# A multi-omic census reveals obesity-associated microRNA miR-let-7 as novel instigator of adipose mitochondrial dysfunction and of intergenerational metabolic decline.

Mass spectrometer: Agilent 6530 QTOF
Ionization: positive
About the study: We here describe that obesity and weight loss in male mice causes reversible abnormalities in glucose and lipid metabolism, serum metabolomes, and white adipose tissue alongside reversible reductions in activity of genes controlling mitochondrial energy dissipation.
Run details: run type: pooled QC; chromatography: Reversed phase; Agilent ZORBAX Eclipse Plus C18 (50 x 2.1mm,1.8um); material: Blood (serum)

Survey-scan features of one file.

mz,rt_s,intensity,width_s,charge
405.302,452,7.6e2,3,-
699.410,452,1.4e3,3,-
186.980,452,8.4e2,5,-
430.910,452,8.3e2,6,-
100.183,452,7.0e2,2,-
228.269,452,3.4e3,62,-
341.282,452,1.3e3,7,-
455.306,452,9.9e2,12,1
655.379,452,9.1e2,3,-
477.278,452,7.0e2,3,-
329.166,453,2.5e3,2,-
685.442,453,7.8e2,5,-
441.188,453,3.5e3,2,-
639.408,453,1.9e3,4,1
901.438,453,8.9e2,6,-
361.221,453,8.3e2,6,-
596.382,453,6.8e2,2,-
915.415,453,1.6e3,5,1
663.455,453,1.1e3,34,-
339.270,453,8.5e2,13,-
468.407,453,7.1e2,8,-
595.384,454,2.1e3,3,1
257.304,454,9.6e2,11,-
551.357,454,1.9e3,3,-
611.357,454,1.0e3,3,-
1036.649,454,9.2e2,4,1
273.168,454,8.6e2,4,-
501.161,454,7.8e2,4,-
182.190,454,1.3e3,22,-
480.238,454,1.2e3,4,-
376.256,455,9.5e2,4,-
502.374,455,3.5e3,4,1
406.203,455,1.6e3,29,-
429.305,455,7.5e2,4,-
507.332,455,2.1e3,4,1
371.295,455,1.0e3,3,-
997.696,455,8.6e2,20,1
195.123,455,7.4e2,9,-
458.345,456,4.2e3,3,1
414.322,456,3.6e3,3,-
375.251,456,3.3e3,3,-
463.304,456,3.3e3,3,1
261.132,456,1.0e3,6,-
178.124,456,7.7e2,6,-
147.077,456,7.2e2,3,-
370.297,456,2.2e3,3,-
415.316,456,1.1e3,3,-
323.127,456,1.0e3,3,-
435.251,456,8.4e2,3,-
767.528,456,1.2e3,3,-
340.358,457,1.9e3,12,-
294.181,457,1.0e3,10,-
391.281,457,9.8e2,4,-
341.275,457,7.6e2,5,-
229.270,457,7.5e2,9,-
424.363,457,7.0e2,9,-
861.612,457,9.8e2,10,-
426.311,457,7.5e2,5,-
480.242,458,1.0e3,3,-
501.168,458,7.9e2,6,-
591.419,458,7.3e2,3,-
329.196,458,7.1e2,2,-
195.127,458,6.9e2,5,-
122.093,458,1.3e3,20,-
844.522,458,8.6e2,5,-
422.325,459,1.7e3,20,-
447.347,459,1.6e3,20,1
147.983,459,7.7e2,4,-
385.292,459,7.6e2,6,-
143.033,459,3.4e3,98,-
800.497,459,9.6e2,4,-
339.268,459,8.6e2,10,-
128.152,459,7.6e2,17,-
800.488,460,1.1e3,3,1
767.540,460,9.6e2,6,-
107.967,460,8.0e2,15,-
485.193,460,1.2e3,17,-
685.430,460,7.4e2,2,-
458.278,460,1.3e3,9,-
756.471,460,9.4e2,4,-
339.275,460,7.7e2,3,-
273.165,460,7.0e2,3,-
122.091,461,1.3e3,2,-
590.424,461,9.9e2,4,-
304.301,461,7.0e2,11,-
276.169,461,1.3e3,11,-
341.276,461,9.3e2,2,-
229.273,462,8.1e2,5,-
227.125,462,1.7e3,18,-
121.171,462,9.9e2,8,-
167.034,462,7.0e2,6,-
480.234,462,9.3e2,2,-
430.910,462,8.3e2,2,-
273.170,463,8.4e2,7,-
455.298,463,8.2e2,3,-
147.984,463,8.7e2,12,-
64.082,463,8.3e2,5,-
135.004,464,7.1e2,6,-
915.417,464,3.1e3,6,1
406.208,464,1.7e3,3,-
430.918,464,8.4e2,7,-
426.311,464,6.9e2,4,-
590.418,464,9.5e2,4,-
178.123,465,9.3e2,5,-
217.108,465,1.6e3,4,-
150.027,465,1.0e3,5,-
522.597,465,9.8e2,9,-
145.113,465,7.6e2,4,-
590.430,465,7.5e2,3,-
407.205,465,7.2e2,6,-
485.196,465,1.3e3,11,-
678.473,465,1.2e3,3,-
455.305,466,1.1e3,10,-
352.342,466,8.2e2,5,-
448.344,466,6.8e2,2,-
399.214,466,9.5e2,6,-
59.061,466,8.8e2,12,-
391.288,466,9.7e2,13,-
122.093,467,1.4e3,16,-
114.089,467,7.1e2,3,-
271.150,467,6.9e2,2,-
501.166,467,8.0e2,8,-
457.274,467,3.9e3,36,-
406.204,467,1.6e3,7,-
100.183,467,7.5e2,6,-
284.335,467,7.5e2,2,-
251.048,468,2.9e3,2,-
363.176,468,8.8e2,2,-
634.449,468,9.0e2,7,-
678.484,468,8.8e2,5,-
228.269,469,4.0e3,14,1
121.169,469,9.6e2,5,-
352.337,469,8.5e2,7,-
340.360,469,1.9e3,11,-
294.179,469,8.2e2,5,-
512.417,470,1.5e3,4,1
263.080,470,7.1e2,3,-
458.277,470,1.4e3,6,-
600.467,470,9.3e2,5,-
380.336,470,2.8e3,6,-
151.098,470,7.6e2,3,-
424.362,471,2.5e3,6,-
217.105,471,1.4e3,31,-
336.311,471,1.3e3,6,-
100.156,471,1.2e3,7,-
425.360,471,1.2e3,4,-
385.292,471,3.1e3,6,-
294.185,471,9.5e2,3,-
430.914,471,1.1e3,13,-
391.280,471,9.5e2,3,-
130.159,472,3.6e3,69,-
860.608,472,2.6e3,44,-
512.413,472,1.6e3,3,-
363.311,472,1.2e3,5,-
732.548,472,1.2e3,2,1
195.123,472,1.0e3,7,-
342.374,472,1.3e3,6,-
90.977,472,2.3e3,69,-
420.216,473,3.5e3,1,1
340.358,473,1.6e3,3,-
473.339,473,1.3e3,6,-
436.190,473,1.2e3,2,-
471.265,473,7.4e2,4,-
468.392,473,2.2e3,5,-
429.317,473,2.0e3,5,-
688.519,473,1.7e3,3,-
114.067,473,1.2e3,14,-
425.364,473,1.1e3,3,-
471.273,473,8.6e2,7,-
878.486,474,7.3e2,5,-
298.344,474,7.1e2,10,-
406.200,474,1.6e3,3,1
391.271,474,1.4e3,2,-
413.237,474,1.3e3,2,-
294.181,474,9.2e2,5,-
498.895,474,7.0e2,5,-
644.492,474,1.9e3,3,1
943.991,475,2.2e3,56,-
128.149,475,9.2e2,3,-
352.337,475,7.3e2,5,-
65.019,475,6.9e2,14,-
273.225,475,1.5e3,4,-
878.471,475,7.7e2,4,-
458.281,475,1.3e3,7,-
182.191,475,1.1e3,3,-
273.163,475,7.7e2,5,-
405.293,475,7.4e2,6,-
880.482,475,7.3e2,7,-
600.468,476,2.8e3,3,-
294.939,476,7.9e2,6,-
605.427,476,7.6e2,3,-
355.284,476,7.5e2,4,-
226.952,476,2.9e3,30,-
561.395,476,1.0e3,3,-
861.616,476,1.0e3,12,-
834.455,476,8.8e2,6,1
399.301,476,8.2e2,4,-
455.308,477,9.7e2,4,-
362.928,477,8.7e2,8,-
556.441,477,3.5e3,3,1
417.299,477,9.2e2,4,-
328.389,477,7.4e2,3,-
517.372,477,1.2e3,3,-
512.417,478,4.3e3,3,1
427.248,478,2.4e3,3,1
473.344,478,1.7e3,3,-
443.220,478,1.2e3,3,-
480.236,478,1.2e3,19,-
485.192,478,1.0e3,4,-
297.240,478,1.0e3,2,-
457.275,479,4.3e3,10,-
513.417,479,1.4e3,3,-
489.318,479,8.4e2,3,-
637.466,479,7.5e2,14,-
407.338,479,7.7e2,2,-
790.424,479,7.6e2,7,-
429.319,479,3.2e3,3,1
357.240,479,3.1e3,3,-
401.266,479,2.2e3,2,-
445.292,479,1.2e3,2,-
766.532,479,1.2e3,16,1
501.165,479,9.2e2,6,-
746.416,479,8.0e2,5,-
195.125,479,7.9e2,3,-
276.170,480,1.8e3,7,-
150.026,480,1.2e3,7,-
615.460,480,9.6e2,4,1
458.275,480,1.2e3,4,-
239.153,480,9.6e2,3,-
85.102,480,3.4e3,9,-
121.139,480,2.0e3,14,-
447.346,481,2.6e3,10,1
121.171,481,1.1e3,3,-
103.957,481,1.1e3,2,-
352.340,481,7.6e2,10,-
114.067,481,1.9e3,4,-
480.234,481,1.7e3,5,-
130.159,481,1.7e3,3,-
663.453,481,1.2e3,15,-
394.353,481,1.1e3,6,-
722.506,481,1.1e3,12,-
678.476,481,9.5e2,19,-
659.474,481,9.0e2,5,-
158.154,481,3.0e3,2,-
350.326,481,1.6e3,7,-
195.122,481,1.2e3,4,-
615.452,481,1.0e3,2,2
167.034,481,8.6e2,12,-
438.381,481,7.7e2,8,-
143.959,481,6.9e2,6,-
391.283,482,1.5e3,11,-
417.301,482,1.5e3,6,-
634.452,482,7.5e2,7,-
57.071,482,1.7e3,9,-
810.557,482,9.4e2,14,-
333.296,482,8.8e2,4,-
664.456,482,9.1e2,13,-
427.245,483,1.2e3,3,-
457.285,483,1.6e3,7,-
158.966,484,1.0e3,3,-
429.312,484,9.6e2,8,-
261.133,485,1.0e3,10,-
615.459,485,7.0e2,2,-
271.156,485,6.8e2,6,-
294.180,485,8.1e2,2,-
243.943,485,7.2e2,3,-
331.206,486,6.8e2,9,-
273.164,486,9.5e2,7,-
385.297,486,1.3e3,3,-
766.525,486,9.0e2,5,1
485.192,487,1.5e3,5,-
455.309,487,1.2e3,8,-
663.462,487,9.4e2,4,-
276.171,487,8.5e2,2,-
861.609,487,1.2e3,7,-
702.865,488,1.5e3,3,-
974.808,488,7.8e2,3,-
355.283,489,1.9e3,6,1
216.923,489,1.2e3,9,-
430.913,489,3.0e3,5,-
838.837,489,1.3e3,5,-
974.800,489,1.2e3,2,-
997.680,489,7.8e2,3,-
634.874,490,1.8e3,5,-
906.819,490,1.2e3,2,-
1042.797,490,8.4e2,4,1
362.925,490,3.2e3,2,-
566.886,490,2.1e3,6,-
702.857,490,1.6e3,2,-
770.847,490,1.5e3,4,-
983.708,490,8.2e2,3,-
498.898,490,2.6e3,2,-
135.002,490,1.0e3,3,-
488.868,490,7.3e2,3,-
429.298,490,7.1e2,5,-
294.938,491,2.3e3,5,-
485.187,491,1.7e3,6,1
270.975,491,8.4e2,4,-
722.508,491,7.0e2,4,-
899.434,491,2.3e3,3,1
583.871,491,8.3e2,2,-
941.696,491,8.2e2,3,-
379.917,491,1.1e3,2,-
651.860,491,8.1e2,3,-
481.261,491,6.9e2,4,-
455.301,492,1.9e3,6,-
305.157,492,9.9e2,3,-
663.457,492,9.1e2,5,-
456.311,492,7.6e2,12,-
175.953,492,2.9e3,3,-
481.880,492,1.1e3,2,-
619.429,492,9.3e2,5,-
464.893,492,8.4e2,2,-
396.905,492,7.9e2,2,-
181.949,492,2.0e3,2,-
498.872,492,1.0e3,1,-
727.454,492,8.0e2,7,-
385.285,492,7.5e2,4,-
260.930,493,3.0e3,2,-
277.921,493,2.7e3,1,-
362.899,493,2.6e3,1,-
345.906,493,2.1e3,1,-
328.917,493,1.3e3,2,-
413.894,493,1.3e3,1,-
515.861,493,1.0e3,1,-
771.481,493,7.4e2,8,-
227.124,493,2.8e3,11,-
575.408,493,1.3e3,3,-
259.941,493,9.0e2,2,-
576.392,493,7.2e2,3,-
162.906,493,3.5e3,2,-
261.129,493,2.5e3,4,-
685.433,493,7.8e2,8,-
165.924,494,2.1e3,2,-
531.383,494,1.6e3,2,-
487.356,494,1.6e3,4,-
173.079,494,1.0e3,4,-
282.074,494,7.5e2,1,-
82.945,494,3.3e3,1,-
487.353,494,1.5e3,4,-
399.304,494,2.5e3,3,1
355.279,494,2.3e3,7,1
901.421,494,1.8e3,2,-
902.407,494,1.1e3,3,-
284.909,494,1.0e3,2,-
105.041,494,8.3e2,7,-
359.091,494,7.0e2,1,-
379.111,495,3.1e3,2,-
420.882,495,2.3e3,1,-
218.917,495,2.1e3,2,-
447.098,495,2.1e3,2,-
488.868,495,2.0e3,1,-
556.855,495,1.8e3,2,-
135.001,495,1.6e3,2,-
243.942,495,1.3e3,2,-
583.064,495,9.1e2,3,-
343.130,495,4.1e3,3,-
411.117,495,2.0e3,2,-
104.107,495,2.0e3,5,-
624.845,495,1.4e3,2,-
692.829,495,1.2e3,2,-
964.778,495,1.0e3,2,-
118.121,495,9.8e2,2,-
719.043,495,7.7e2,2,-
194.118,495,1.5e3,6,-
547.089,495,9.5e2,2,-
615.072,495,8.5e2,1,-
683.066,495,8.1e2,2,-
997.689,495,7.8e2,13,-
1043.797,496,1.1e3,3,1
1008.801,496,8.7e2,2,-
609.282,496,9.4e2,2,-
854.813,496,9.2e2,6,-
215.126,497,3.8e3,2,-
718.833,497,1.2e3,7,-
499.900,497,1.1e3,5,-
458.273,497,9.8e2,2,-
423.139,497,8.8e2,3,-
990.779,497,7.0e2,5,-
514.875,497,1.4e3,8,-
629.098,498,2.6e3,4,1
697.081,498,1.7e3,4,1
765.072,498,1.4e3,4,-
969.031,498,1.4e3,3,-
691.304,498,1.1e3,2,-
786.819,498,9.1e2,3,-
373.125,498,8.2e2,2,-
1037.014,498,7.3e2,3,1
242.926,498,3.3e3,7,-
561.112,498,3.1e3,2,1
833.062,498,1.1e3,4,-
310.913,498,8.1e2,7,-
901.045,498,1.3e3,3,-
582.866,498,1.1e3,5,-
650.850,498,1.0e3,6,-
900.449,498,6.9e2,3,-
446.889,499,1.5e3,6,-
441.109,499,7.2e2,3,-
378.900,499,1.5e3,8,-
922.799,499,1.1e3,5,-
